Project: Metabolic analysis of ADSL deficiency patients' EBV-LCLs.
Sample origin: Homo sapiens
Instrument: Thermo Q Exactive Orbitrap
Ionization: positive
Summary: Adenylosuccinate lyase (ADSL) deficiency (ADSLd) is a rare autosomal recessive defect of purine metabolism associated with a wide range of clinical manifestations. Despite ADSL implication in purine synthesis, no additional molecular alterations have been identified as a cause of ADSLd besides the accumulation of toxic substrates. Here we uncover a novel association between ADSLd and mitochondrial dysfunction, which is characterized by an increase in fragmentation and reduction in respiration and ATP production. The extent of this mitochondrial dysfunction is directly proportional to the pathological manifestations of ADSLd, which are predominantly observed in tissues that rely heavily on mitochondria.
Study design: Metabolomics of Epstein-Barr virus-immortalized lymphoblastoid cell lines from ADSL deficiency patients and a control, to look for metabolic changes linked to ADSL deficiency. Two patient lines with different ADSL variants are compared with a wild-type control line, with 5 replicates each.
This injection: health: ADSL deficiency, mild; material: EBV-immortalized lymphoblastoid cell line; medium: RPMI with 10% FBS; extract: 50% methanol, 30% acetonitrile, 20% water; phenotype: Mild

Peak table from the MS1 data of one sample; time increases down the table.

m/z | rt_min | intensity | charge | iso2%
149.100 | 9.40 | 1.4e5 | - | -
244.118 | 9.40 | 1.4e5 | - | -
246.133 | 9.40 | 1.3e5 | - | -
153.091 | 9.40 | 9.9e4 | - | -
426.058 | 9.40 | 9.5e4 | - | -
181.122 | 9.40 | 9.1e4 | - | -
306.181 | 9.40 | 8.7e4 | - | -
176.092 | 9.42 | 5.2e5 | - | -
190.127 | 9.42 | 1.9e5 | - | -
391.284 | 9.42 | 1.7e5 | - | -
94.065 | 9.42 | 1.6e5 | - | -
275.950 | 9.42 | 1.4e5 | - | -
520.332 | 9.42 | 1.2e5 | - | -
128.082 | 9.42 | 8.7e4 | - | -
162.984 | 9.42 | 8.4e4 | - | -
114.055 | 9.44 | 9.1e5 | - | -
132.048 | 9.44 | 2.5e5 | - | -
212.077 | 9.44 | 1.4e5 | - | -
196.097 | 9.44 | 1.0e5 | - | -
348.070 | 9.44 | 8.1e4 | - | -
100.039 | 9.44 | 8.1e4 | - | -
325.143 | 9.46 | 1.5e5 | - | -
226.069 | 9.46 | 1.3e5 | - | -
178.107 | 9.46 | 9.3e4 | - | -
173.092 | 9.48 | 4.9e5 | - | -
191.103 | 9.48 | 1.7e5 | - | -
323.026 | 9.48 | 1.6e5 | - | -
476.306 | 9.48 | 1.5e5 | - | -
212.113 | 9.48 | 1.4e5 | - | -
656.251 | 9.48 | 1.1e5 | - | -
337.176 | 9.48 | 1.1e5 | - | -
172.133 | 9.48 | 8.4e4 | - | -
339.621 | 9.50 | 2.2e5 | 2 | -
427.154 | 9.50 | 2.0e5 | - | -
212.063 | 9.50 | 1.7e5 | - | -
332.075 | 9.50 | 1.2e5 | - | -
283.175 | 9.50 | 1.1e5 | - | -
173.081 | 9.50 | 1.0e5 | - | -
370.197 | 9.50 | 9.6e4 | - | -
345.149 | 9.50 | 9.4e4 | - | -
236.073 | 9.53 | 4.5e5 | - | -
236.150 | 9.53 | 3.2e5 | - | -
212.128 | 9.53 | 2.4e5 | - | -
196.080 | 9.53 | 2.3e5 | - | -
172.110 | 9.53 | 1.4e5 | - | -
133.062 | 9.55 | 4.8e5 | - | -
216.022 | 9.55 | 4.1e5 | - | -
176.029 | 9.55 | 2.8e5 | - | -
187.108 | 9.55 | 2.0e5 | - | -
387.117 | 9.55 | 1.6e5 | - | -
149.117 | 9.55 | 1.2e5 | - | -
115.095 | 9.55 | 1.2e5 | - | -
235.913 | 9.57 | 4.3e5 | - | -
230.096 | 9.57 | 4.1e5 | - | -
208.127 | 9.59 | 1.7e5 | - | -
156.080 | 9.59 | 9.9e4 | - | -
305.252 | 9.61 | 3.7e5 | - | -
138.055 | 9.61 | 2.2e5 | - | -
328.186 | 9.61 | 7.9e4 | - | -
365.146 | 9.63 | 3.4e5 | - | -
72.055 | 9.65 | 4.3e5 | - | -
131.082 | 9.65 | 3.8e5 | - | -
126.074 | 9.65 | 3.2e5 | - | -
170.033 | 9.65 | 3.0e5 | - | -
174.011 | 9.65 | 1.5e5 | - | -
115.069 | 9.65 | 8.4e4 | - | -
81.045 | 9.67 | 7.1e5 | - | -
72.055 | 9.67 | 3.0e5 | - | -
91.980 | 9.67 | 1.2e5 | - | -
290.134 | 9.69 | 2.6e5 | - | -
131.709 | 9.69 | 2.5e5 | - | -
72.056 | 9.69 | 1.2e5 | - | -
136.048 | 9.71 | 8.8e5 | - | -
325.154 | 9.71 | 3.7e5 | - | -
249.156 | 9.71 | 3.2e5 | - | -
354.285 | 9.71 | 1.4e5 | - | -
164.067 | 9.73 | 4.0e5 | - | -
87.079 | 9.73 | 3.6e5 | - | -
234.918 | 9.76 | 3.3e5 | - | -
98.984 | 9.76 | 3.0e5 | - | -
168.946 | 9.76 | 3.0e5 | - | -
139.018 | 9.78 | 8.4e5 | - | -
132.104 | 9.78 | 3.9e5 | - | -
88.112 | 9.78 | 2.8e5 | - | -
596.075 | 9.80 | 2.3e5 | - | -
115.050 | 9.80 | 1.7e5 | - | -
231.098 | 9.80 | 9.5e4 | - | -
187.071 | 9.84 | 2.3e5 | - | -
248.170 | 9.84 | 2.1e5 | - | -
174.087 | 9.84 | 2.1e5 | - | -
151.033 | 9.84 | 1.9e5 | - | -
180.102 | 9.84 | 1.6e5 | - | -
193.134 | 9.84 | 1.5e5 | - | -
226.068 | 9.84 | 1.3e5 | - | -
178.059 | 9.86 | 6.3e5 | - | -
111.055 | 9.86 | 5.6e5 | - | -
159.076 | 9.86 | 4.0e5 | - | -
153.991 | 9.86 | 3.8e5 | - | -
108.056 | 9.86 | 3.2e5 | - | -
111.067 | 9.86 | 3.1e5 | - | -
139.050 | 9.86 | 1.7e5 | - | -
491.180 | 9.86 | 1.4e5 | - | -
230.186 | 9.86 | 1.2e5 | - | -
149.117 | 9.86 | 1.1e5 | - | -
222.170 | 9.86 | 1.1e5 | - | -
185.129 | 9.86 | 1.1e5 | - | -
113.071 | 9.86 | 8.3e4 | - | -
162.984 | 9.86 | 8.2e4 | - | -
225.123 | 9.86 | 8.0e4 | - | -
251.175 | 9.86 | 7.9e4 | - | -
212.106 | 9.88 | 3.9e5 | - | -
98.984 | 9.88 | 3.2e5 | - | -
157.074 | 9.88 | 2.4e5 | - | -
193.095 | 9.88 | 2.0e5 | - | -
125.108 | 9.88 | 1.8e5 | - | -
92.016 | 9.88 | 1.7e5 | - | -
210.170 | 9.88 | 1.6e5 | - | -
272.150 | 9.88 | 1.5e5 | - | -
212.061 | 9.88 | 1.4e5 | - | -
123.085 | 9.88 | 1.4e5 | - | -
204.123 | 9.88 | 1.3e5 | - | -
526.431 | 9.88 | 1.3e5 | - | -
144.102 | 9.88 | 1.2e5 | - | -
170.118 | 9.88 | 1.2e5 | - | -
217.118 | 9.88 | 1.2e5 | - | -
178.107 | 9.88 | 1.2e5 | - | -
383.218 | 9.88 | 1.2e5 | - | -
184.097 | 9.88 | 1.1e5 | - | -
142.948 | 9.88 | 9.5e4 | - | -
251.124 | 9.90 | 7.5e5 | 1 | -
261.121 | 9.90 | 3.3e5 | - | -
149.023 | 9.90 | 2.5e5 | - | -
170.081 | 9.90 | 2.0e5 | - | -
256.165 | 9.90 | 2.0e5 | - | -
112.023 | 9.90 | 1.7e5 | - | -
212.081 | 9.90 | 1.6e5 | - | -
145.134 | 9.90 | 1.6e5 | - | -
205.108 | 9.90 | 1.5e5 | - | -
186.113 | 9.90 | 1.3e5 | - | -
284.993 | 9.90 | 1.2e5 | - | -
468.389 | 9.90 | 1.2e5 | - | -
163.054 | 9.90 | 1.2e5 | - | -
237.911 | 9.90 | 1.2e5 | - | -
208.128 | 9.90 | 1.2e5 | - | -
299.948 | 9.90 | 1.0e5 | - | -
171.120 | 9.90 | 9.7e4 | - | -
228.269 | 9.90 | 9.7e4 | - | -
232.127 | 9.90 | 9.0e4 | - | -
198.185 | 9.90 | 8.3e4 | - | -
86.060 | 9.92 | 7.0e5 | - | -
405.200 | 9.92 | 3.5e5 | 1 | -
193.984 | 9.92 | 3.3e5 | - | -
123.055 | 9.92 | 2.7e5 | - | -
176.092 | 9.92 | 2.5e5 | - | -
198.124 | 9.92 | 2.1e5 | - | -
365.079 | 9.92 | 2.1e5 | - | -
146.081 | 9.92 | 2.0e5 | - | -
380.337 | 9.92 | 1.4e5 | - | -
350.326 | 9.92 | 1.2e5 | - | -
430.071 | 9.92 | 1.2e5 | - | -
280.165 | 9.92 | 1.2e5 | - | -
304.300 | 9.92 | 1.2e5 | - | -
144.066 | 9.92 | 1.2e5 | - | -
308.091 | 9.92 | 1.1e5 | - | -
216.123 | 9.92 | 1.1e5 | - | -
231.134 | 9.92 | 1.1e5 | - | -
275.258 | 9.92 | 1.0e5 | - | -
112.051 | 9.92 | 1.0e5 | - | -
309.204 | 9.92 | 9.4e4 | - | -
167.107 | 9.92 | 8.9e4 | - | -
237.170 | 9.92 | 8.5e4 | - | -
174.992 | 9.92 | 8.3e4 | - | -
349.118 | 9.95 | 6.0e5 | - | -
152.047 | 9.95 | 2.3e5 | - | -
187.108 | 9.95 | 1.7e5 | - | -
244.118 | 9.95 | 1.5e5 | - | -
271.166 | 9.95 | 1.3e5 | - | -
198.112 | 9.95 | 1.0e5 | - | -
206.140 | 9.95 | 1.0e5 | - | -
100.039 | 9.95 | 9.2e4 | - | -
101.107 | 9.95 | 8.3e4 | - | -
780.632 | 9.95 | 8.2e4 | - | -
197.117 | 9.95 | 8.2e4 | - | -
241.143 | 9.95 | 8.1e4 | - | -
142.117 | 9.95 | 8.0e4 | - | -
187.999 | 9.95 | 8.0e4 | - | -
139.018 | 9.97 | 8.8e5 | - | -
199.071 | 9.97 | 6.9e5 | 1 | -
212.087 | 9.97 | 3.3e5 | - | -
127.050 | 9.97 | 2.8e5 | - | -
158.081 | 9.97 | 2.6e5 | - | -
212.127 | 9.97 | 2.4e5 | - | -
313.176 | 9.97 | 2.3e5 | - | -
186.076 | 9.97 | 2.3e5 | - | -
173.092 | 9.97 | 2.3e5 | - | -
257.149 | 9.97 | 2.2e5 | - | -
188.092 | 9.97 | 2.1e5 | - | -
140.011 | 9.97 | 2.0e5 | - | -
212.066 | 9.97 | 1.8e5 | - | -
276.196 | 9.97 | 1.8e5 | - | -
